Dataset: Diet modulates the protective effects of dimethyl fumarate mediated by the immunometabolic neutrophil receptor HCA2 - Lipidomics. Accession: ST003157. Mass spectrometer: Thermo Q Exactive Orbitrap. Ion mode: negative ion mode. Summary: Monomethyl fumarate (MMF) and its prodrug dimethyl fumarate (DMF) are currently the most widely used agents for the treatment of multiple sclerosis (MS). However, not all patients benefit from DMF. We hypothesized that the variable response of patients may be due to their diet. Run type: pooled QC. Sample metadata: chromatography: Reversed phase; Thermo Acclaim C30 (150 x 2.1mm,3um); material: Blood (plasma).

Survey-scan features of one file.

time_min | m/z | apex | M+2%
12.26 | 836.5454 | 1.9e5 | -
12.26 | 768.5208 | 1.8e5 | -
12.26 | 1025.5614 | 1.6e5 | -
12.26 | 996.5205 | 8.8e4 | -
12.26 | 756.5942 | 8.8e4 | -
12.26 | 904.5344 | 7.9e4 | -
12.26 | 746.3864 | 7.3e4 | -
12.26 | 472.8348 | 5.4e4 | -
12.26 | 757.4187 | 4.5e4 | -
12.26 | 486.8507 | 4.3e4 | -
12.26 | 1065.5070 | 3.6e4 | -
12.26 | 459.3284 | 3.4e4 | -
12.30 | 912.5393 | 5.0e5 | -
12.30 | 980.5269 | 3.7e5 | -
12.30 | 1048.5146 | 2.3e5 | -
12.30 | 922.4936 | 1.5e5 | -
12.30 | 1116.5011 | 1.3e5 | -
12.30 | 990.4807 | 1.2e5 | -
12.30 | 394.8913 | 7.9e4 | -
12.30 | 1170.5306 | 7.2e4 | -
12.30 | 857.3492 | 7.1e4 | -
12.30 | 1126.4558 | 6.0e4 | -
12.30 | 952.5884 | 5.7e4 | -
12.35 | 738.5111 | 3.1e5 | -
12.35 | 956.6785 | 2.3e5 | -
12.35 | 832.4473 | 1.0e5 | -
12.35 | 902.5605 | 6.0e4 | -
12.35 | 855.6603 | 5.0e4 | -
12.39 | 786.5674 | 6.4e5 | -
12.39 | 866.6309 | 4.8e5 | -
12.39 | 980.5846 | 4.8e5 | -
12.39 | 726.5470 | 4.0e5 | -
12.39 | 814.5998 | 3.5e5 | -
12.39 | 1048.5741 | 3.0e5 | -
12.39 | 976.5907 | 2.1e5 | -
12.39 | 1116.5615 | 1.7e5 | -
12.39 | 1044.5758 | 1.4e5 | -
12.39 | 1058.5289 | 1.3e5 | -
12.39 | 1184.5488 | 1.1e5 | -
12.39 | 1126.5175 | 8.8e4 | -
12.39 | 1154.5774 | 8.8e4 | -
12.45 | 1616.8647 | 6.4e5 | 43
12.45 | 834.5691 | 5.9e5 | -
12.45 | 886.5211 | 5.7e5 | -
12.45 | 908.6022 | 4.2e5 | 26
12.45 | 780.5937 | 4.0e5 | -
12.45 | 293.1760 | 3.8e5 | -
12.45 | 1018.6022 | 3.6e5 | -
12.45 | 2281.4948 | 3.4e5 | -
12.45 | 954.5092 | 3.0e5 | -
12.45 | 870.6689 | 2.9e5 | -
12.45 | 982.6922 | 2.7e5 | -
12.45 | 764.5273 | 2.7e5 | -
12.45 | 1522.9015 | 1.9e5 | 54
12.45 | 964.4661 | 1.8e5 | -
12.45 | 1086.5902 | 1.8e5 | -
12.45 | 1482.0515 | 1.4e5 | -
12.45 | 1022.4993 | 1.3e5 | -
12.45 | 990.5362 | 1.3e5 | -
12.45 | 1588.1647 | 1.3e5 | 56
12.45 | 1028.5534 | 1.3e5 | -
12.45 | 835.5249 | 1.1e5 | -
12.45 | 811.5711 | 1.1e5 | -
12.45 | 339.2003 | 1.1e5 | -
12.45 | 378.1538 | 9.5e4 | -
12.45 | 311.1691 | 8.9e4 | -
12.45 | 1096.5431 | 7.7e4 | -
12.45 | 888.6335 | 6.6e4 | -
12.49 | 950.6130 | 7.9e5 | 19
12.49 | 2292.4900 | 7.4e5 | 96
12.49 | 822.6038 | 5.9e5 | -
12.49 | 1514.8830 | 4.0e5 | -
12.49 | 1549.3808 | 3.9e5 | -
12.49 | 343.9951 | 3.9e5 | -
12.49 | 1168.7498 | 3.0e5 | -
12.49 | 1562.1520 | 2.9e5 | 58
12.49 | 1656.2230 | 2.9e5 | 62
12.49 | 1887.1972 | 2.9e5 | -
12.49 | 2360.4755 | 2.7e5 | 105
12.49 | 1694.2351 | 2.3e5 | -
12.49 | 2319.5103 | 2.3e5 | -
12.49 | 1583.3739 | 2.3e5 | -
12.49 | 1583.8736 | 2.1e5 | -
12.49 | 1534.8052 | 1.9e5 | -
12.49 | 1724.2116 | 1.9e5 | 66
12.49 | 2429.4615 | 1.9e5 | -
12.49 | 2277.4970 | 1.9e5 | -
12.49 | 2349.4790 | 1.8e5 | -
12.49 | 1630.1371 | 1.6e5 | -
12.49 | 1792.1989 | 1.6e5 | 37
12.49 | 1684.8535 | 1.6e5 | -
12.49 | 1575.0527 | 1.5e5 | -
12.49 | 1562.8942 | 1.4e5 | -
12.49 | 370.2246 | 1.3e5 | -
12.49 | 1830.2114 | 1.2e5 | -
12.49 | 1652.2295 | 1.2e5 | -
12.49 | 1699.1330 | 1.1e5 | -
12.49 | 370.4753 | 1.1e5 | -
12.49 | 870.5502 | 1.1e5 | -
12.49 | 1916.1786 | 1.0e5 | -
12.49 | 896.6410 | 1.0e5 | -
12.49 | 315.0420 | 9.3e4 | -
12.49 | 877.5824 | 8.7e4 | -
12.49 | 1720.2134 | 8.0e4 | -
12.55 | 1668.2174 | 7.1e5 | 69
12.55 | 1464.8960 | 5.0e5 | 38
12.55 | 1002.5400 | 4.3e5 | 27
12.55 | 1736.2036 | 4.2e5 | 76
12.55 | 1070.5275 | 3.9e5 | 24
12.55 | 780.5570 | 3.0e5 | -
12.55 | 846.5797 | 2.8e5 | 64
12.55 | 1804.1908 | 2.6e5 | 83
12.55 | 1138.5158 | 2.6e5 | 28
12.55 | 1872.1773 | 2.1e5 | 71
12.55 | 900.6359 | 1.8e5 | -
12.55 | 873.5986 | 1.7e5 | -
12.55 | 1762.2221 | 1.6e5 | -
12.55 | 1016.5507 | 1.6e5 | -
12.55 | 1206.5026 | 1.4e5 | -
12.55 | 1941.1680 | 1.3e5 | -
12.55 | 1860.1732 | 6.0e4 | -
12.61 | 1128.5607 | 5.4e5 | 18
12.61 | 915.6019 | 4.3e5 | -
12.61 | 1196.5480 | 3.2e5 | -
12.61 | 810.6044 | 3.1e5 | -
12.61 | 914.5665 | 1.4e5 | -
12.61 | 982.5533 | 1.1e5 | -
12.61 | 1006.6004 | 1.1e5 | -
12.61 | 1274.4865 | 9.0e4 | -
12.61 | 1198.5555 | 6.7e4 | -
12.61 | 1898.1807 | 5.3e4 | -
12.66 | 897.6338 | 7.6e5 | -
12.66 | 965.6210 | 3.7e5 | -
12.66 | 892.6449 | 3.6e5 | -
12.66 | 702.5463 | 2.8e5 | -
12.66 | 1033.6094 | 2.2e5 | -
12.71 | 1277.8106 | 4.6e5 | -
12.71 | 906.6238 | 3.9e5 | -
12.71 | 2268.4836 | 1.7e5 | -
12.71 | 2266.4755 | 1.7e5 | -
12.71 | 879.6049 | 1.6e5 | -
12.71 | 1496.8818 | 1.4e5 | -
12.71 | 1619.1982 | 1.4e5 | -
12.77 | 942.5686 | 5.2e5 | -
12.77 | 871.6225 | 4.9e5 | -
12.77 | 564.5369 | 4.2e5 | -
12.77 | 1455.3773 | 3.9e5 | -
12.77 | 1010.5542 | 2.5e5 | -
12.77 | 939.6110 | 1.8e5 | -
12.77 | 729.5663 | 7.1e4 | -
12.82 | 743.6069 | 7.3e5 | -
12.82 | 2242.4738 | 6.0e5 | 90
12.82 | 361.1635 | 5.3e5 | -
12.82 | 1662.1842 | 5.1e5 | -
12.82 | 1730.1741 | 3.1e5 | -
12.82 | 1438.8800 | 3.1e5 | -
12.82 | 2312.4636 | 2.5e5 | -
12.82 | 864.6107 | 2.4e5 | -
12.82 | 2310.4604 | 2.0e5 | -
12.82 | 1584.9371 | 1.9e5 | -
12.82 | 1617.2555 | 1.8e5 | -
12.82 | 1659.2283 | 1.8e5 | -
12.82 | 820.6133 | 1.5e5 | -
12.82 | 1917.1649 | 9.7e4 | -
12.87 | 1143.7437 | 4.1e5 | -
12.87 | 2382.7940 | 4.0e5 | -
12.87 | 794.5710 | 3.8e5 | -
12.87 | 820.5494 | 3.8e5 | -
12.87 | 1591.2384 | 3.7e5 | -
12.87 | 756.5558 | 3.6e5 | -
12.87 | 1537.5459 | 3.4e5 | -
12.87 | 794.5331 | 3.1e5 | -
12.87 | 1605.2251 | 2.4e5 | -
12.87 | 1715.2199 | 2.4e5 | -
12.87 | 756.5925 | 2.3e5 | -
12.87 | 1827.1851 | 2.2e5 | -
12.87 | 962.5687 | 2.1e5 | -
12.87 | 1705.1956 | 1.6e5 | -
12.87 | 971.5889 | 1.4e5 | -
12.87 | 1685.2393 | 1.1e5 | -
12.87 | 2466.7677 | 1.1e5 | -
12.93 | 876.6345 | 7.8e5 | 26
12.93 | 1540.1674 | 6.8e5 | 47
12.93 | 2543.7810 | 5.7e5 | -
12.93 | 914.6124 | 5.7e5 | -
12.93 | 849.5949 | 4.9e5 | -
12.93 | 808.4451 | 4.4e5 | -
12.93 | 438.0984 | 3.7e5 | -
12.93 | 894.6198 | 3.4e5 | -
12.93 | 773.5331 | 3.2e5 | -
12.93 | 1486.9020 | 2.9e5 | -
12.93 | 1634.2326 | 2.6e5 | -
12.93 | 1610.1855 | 2.5e5 | 88
12.93 | 1702.2164 | 2.1e5 | -
12.93 | 834.6971 | 2.0e5 | -
12.93 | 1608.1546 | 2.0e5 | -
12.93 | 833.2449 | 1.9e5 | -
12.93 | 1637.1960 | 1.8e5 | -
12.93 | 917.5857 | 1.7e5 | -
12.93 | 2502.8287 | 1.6e5 | -
12.93 | 1131.6030 | 1.6e5 | -
12.93 | 1678.1683 | 1.6e5 | 86
12.93 | 1770.2008 | 1.6e5 | -
12.93 | 1019.5397 | 1.3e5 | -
12.93 | 1773.1757 | 1.1e5 | -
12.93 | 976.5443 | 1.0e5 | -
12.93 | 1633.2232 | 9.3e4 | -
12.93 | 2493.7890 | 9.0e4 | -
12.93 | 916.5721 | 8.3e4 | -
12.99 | 971.6640 | 7.1e5 | -
12.99 | 1766.1447 | 6.6e5 | 64
12.99 | 870.6224 | 6.3e5 | -
12.99 | 992.5523 | 6.1e5 | -
12.99 | 2430.8625 | 6.1e5 | -
12.99 | 778.5773 | 5.2e5 | -
12.99 | 2498.8472 | 4.8e5 | -
12.99 | 1834.1276 | 4.6e5 | 64
12.99 | 832.7152 | 4.3e5 | -
12.99 | 2567.8415 | 4.3e5 | -
12.99 | 869.6757 | 3.1e5 | -
12.99 | 2611.7655 | 2.5e5 | -
12.99 | 1666.3283 | 2.3e5 | -
12.99 | 2553.7423 | 1.7e5 | -
12.99 | 1857.1874 | 1.5e5 | -
12.99 | 840.5731 | 1.5e5 | -
12.99 | 2690.7119 | 1.4e5 | -
12.99 | 2623.7276 | 1.4e5 | -
12.99 | 1746.1582 | 1.4e5 | 93
12.99 | 2637.7971 | 1.1e5 | -
12.99 | 1080.7840 | 1.1e5 | -
12.99 | 946.5893 | 1.0e5 | -
12.99 | 1814.1466 | 9.3e4 | -
12.99 | 1750.1648 | 8.7e4 | -
12.99 | 405.1899 | 7.7e4 | -
13.05 | 832.6745 | 6.3e5 | -
13.05 | 1779.2425 | 5.5e5 | 50
13.05 | 836.5815 | 3.6e5 | -
13.05 | 1001.5914 | 3.4e5 | -
13.05 | 890.5683 | 2.7e5 | 50
13.05 | 2635.8284 | 2.3e5 | -
13.05 | 1902.1152 | 2.3e5 | 57
13.05 | 1060.5382 | 2.0e5 | -
13.05 | 1124.4715 | 1.6e5 | -
13.05 | 937.6615 | 1.3e5 | -
13.05 | 1128.5299 | 1.2e5 | -
13.05 | 2748.7378 | 1.2e5 | -
13.05 | 1192.4591 | 1.2e5 | -
13.05 | 887.6029 | 9.8e4 | -
13.05 | 686.4262 | 8.0e4 | -
13.10 | 991.6349 | 7.3e5 | 17
13.10 | 1114.5130 | 4.8e5 | -
13.10 | 1892.1617 | 4.5e5 | 59
13.10 | 1847.2289 | 3.5e5 | 38
13.10 | 982.5973 | 2.5e5 | -
13.10 | 2679.7510 | 1.6e5 | -
13.10 | 1915.2188 | 1.5e5 | 52
13.10 | 1970.1074 | 1.4e5 | 84
13.10 | 1839.1920 | 1.3e5 | -
13.10 | 1030.5555 | 1.3e5 | -
13.10 | 2703.8054 | 1.1e5 | -
13.10 | 2628.7663 | 1.0e5 | -
13.10 | 1069.5761 | 1.0e5 | -
13.10 | 1841.1693 | 8.6e4 | -
13.15 | 908.6392 | 4.8e5 | 21
13.15 | 1059.6225 | 3.3e5 | -
13.15 | 1960.1481 | 2.6e5 | 64
13.15 | 958.5567 | 2.0e5 | 48
13.15 | 1127.6101 | 2.0e5 | -
13.15 | 2028.1341 | 1.9e5 | -
13.15 | 1050.5857 | 1.8e5 | -
13.15 | 1250.4858 | 1.8e5 | -
13.15 | 985.5741 | 1.5e5 | -
13.15 | 1026.5437 | 1.5e5 | 56
13.15 | 1118.5749 | 1.4e5 | -
13.15 | 944.6191 | 1.1e5 | -
13.15 | 1098.5426 | 9.5e4 | -
13.15 | 1260.4434 | 9.1e4 | -
13.15 | 1012.6111 | 7.6e4 | -
13.15 | 2038.0881 | 7.0e4 | -
13.15 | 1328.4315 | 7.0e4 | -
13.20 | 1172.5455 | 5.0e5 | 21
13.20 | 1240.5327 | 2.6e5 | -
13.20 | 1182.5009 | 2.6e5 | 32
13.20 | 718.5407 | 1.9e5 | -
13.20 | 1308.5207 | 1.7e5 | -
13.20 | 1094.5280 | 1.1e5 | -
13.20 | 1318.4764 | 1.0e5 | -
13.20 | 1186.5640 | 1.0e5 | -
13.20 | 1096.5353 | 7.0e4 | -
13.25 | 860.5833 | 5.8e5 | 12
13.25 | 1211.8030 | 2.5e5 | 30
13.25 | 1714.2199 | 2.0e5 | -
13.25 | 1646.2304 | 2.0e5 | -
13.25 | 1165.7953 | 1.7e5 | -
13.25 | 1782.2082 | 1.6e5 | 57
13.25 | 1548.8782 | 1.5e5 | 62
13.25 | 1851.2010 | 1.3e5 | -
13.25 | 1053.5596 | 1.1e5 | -
13.25 | 1121.5487 | 9.5e4 | -
13.25 | 709.5544 | 9.4e4 | -
13.25 | 1918.1796 | 8.1e4 | -
13.25 | 1376.5103 | 7.3e4 | -
13.25 | 1052.5536 | 7.0e4 | -
13.25 | 896.6396 | 5.9e4 | -
13.25 | 1264.5078 | 5.1e4 | -
13.25 | 2055.1627 | 4.8e4 | -
13.31 | 994.6016 | 7.0e5 | 17
13.31 | 796.5504 | 4.9e5 | -
13.31 | 866.6300 | 4.1e5 | -
13.31 | 950.6137 | 2.9e5 | 25
13.31 | 864.5368 | 1.7e5 | -
13.31 | 932.5256 | 1.5e5 | -
13.31 | 1004.5553 | 1.3e5 | -
13.31 | 1018.6067 | 1.3e5 | -
13.31 | 1617.2551 | 1.3e5 | -
13.31 | 872.6415 | 1.2e5 | -
13.31 | 1685.2424 | 1.0e5 | -
13.31 | 1753.2283 | 9.9e4 | -
13.31 | 940.6306 | 8.2e4 | -
13.31 | 1672.2446 | 8.0e4 | -
13.31 | 1086.5929 | 7.9e4 | -
13.31 | 1740.2323 | 7.2e4 | -
13.31 | 875.6188 | 5.7e4 | -
13.31 | 1808.2220 | 5.3e4 | -
13.31 | 929.5732 | 5.2e4 | -
13.31 | 997.5606 | 4.6e4 | -
13.31 | 1120.5447 | 4.6e4 | -
13.36 | 965.6225 | 4.3e5 | 17
13.36 | 844.5503 | 3.1e5 | -
13.36 | 1033.6103 | 2.6e5 | -
13.36 | 878.4073 | 2.3e5 | -
13.36 | 1072.5426 | 1.7e5 | -
13.36 | 1101.5974 | 1.6e5 | -
13.36 | 912.5390 | 1.4e5 | -
13.36 | 868.6145 | 1.3e5 | -
13.36 | 1140.5309 | 1.3e5 | -
13.36 | 1169.5862 | 1.0e5 | -
13.36 | 1208.5202 | 8.9e4 | -
13.36 | 980.5276 | 8.8e4 | -
13.36 | 822.6105 | 7.7e4 | -
13.36 | 791.6032 | 7.7e4 | -
13.36 | 848.5947 | 7.4e4 | -
13.36 | 979.6441 | 7.1e4 | -
13.36 | 819.6209 | 6.0e4 | -
13.36 | 966.5722 | 5.5e4 | -
13.36 | 792.5953 | 5.4e4 | -
13.36 | 1043.5696 | 5.3e4 | -
13.36 | 934.6168 | 5.1e4 | -
13.36 | 1305.5622 | 3.8e4 | -
13.41 | 777.4742 | 3.4e5 | -
13.41 | 767.4453 | 3.1e5 | -
13.41 | 868.3782 | 1.1e5 | -
13.41 | 881.6809 | 7.7e4 | -
13.41 | 865.5848 | 7.2e4 | -
13.41 | 975.5793 | 7.0e4 | -
13.41 | 820.5518 | 6.5e4 | -
13.41 | 1111.5542 | 5.7e4 | -
13.46 | 812.5466 | 4.2e5 | 13
13.46 | 880.5343 | 2.1e5 | 17
13.46 | 948.5218 | 1.5e5 | -
13.46 | 891.6041 | 1.1e5 | -
13.46 | 824.6213 | 8.6e4 | -
13.46 | 1016.5101 | 8.5e4 | -
13.46 | 890.4892 | 6.0e4 | -
13.46 | 1084.4973 | 5.8e4 | -
13.46 | 1152.4849 | 5.3e4 | -
13.46 | 958.4777 | 4.9e4 | -
13.46 | 714.5484 | 3.9e4 | -
13.46 | 888.6121 | 3.6e4 | -
13.46 | 1220.4737 | 3.5e4 | -
13.50 | 1468.8945 | 6.1e5 | 37
13.50 | 1536.8804 | 9.9e4 | -
13.50 | 1020.6166 | 5.2e4 | -
13.50 | 1524.8833 | 4.5e4 | -
13.50 | 688.5922 | 4.1e4 | -
13.53 | 842.6324 | 4.8e5 | 21
13.53 | 868.6484 | 3.0e5 | -
13.53 | 838.6008 | 2.9e5 | -
13.53 | 1456.8948 | 2.8e5 | 41
13.53 | 722.5172 | 1.6e5 | -
13.53 | 1381.8629 | 1.5e5 | 39
13.53 | 790.5756 | 1.4e5 | -
13.53 | 940.6854 | 1.1e5 | -
13.53 | 896.6878 | 8.7e4 | -
13.53 | 906.5863 | 8.3e4 | -
13.53 | 1449.8508 | 7.7e4 | 37
13.53 | 974.5739 | 6.3e4 | -
13.53 | 934.6614 | 6.1e4 | -
13.53 | 910.6183 | 3.5e4 | -
13.58 | 869.6514 | 3.8e5 | 12
13.58 | 1494.9107 | 3.0e5 | 39
13.58 | 920.6493 | 2.9e5 | 19
13.58 | 812.5857 | 6.8e4 | -
13.58 | 988.6367 | 5.8e4 | -
13.58 | 854.5546 | 3.9e4 | -
13.58 | 1562.8969 | 3.9e4 | -
13.62 | 786.5702 | 2.3e5 | -
13.62 | 529.4649 | 1.1e5 | -
13.62 | 675.3967 | 9.9e4 | -
13.62 | 665.3681 | 9.7e4 | 40
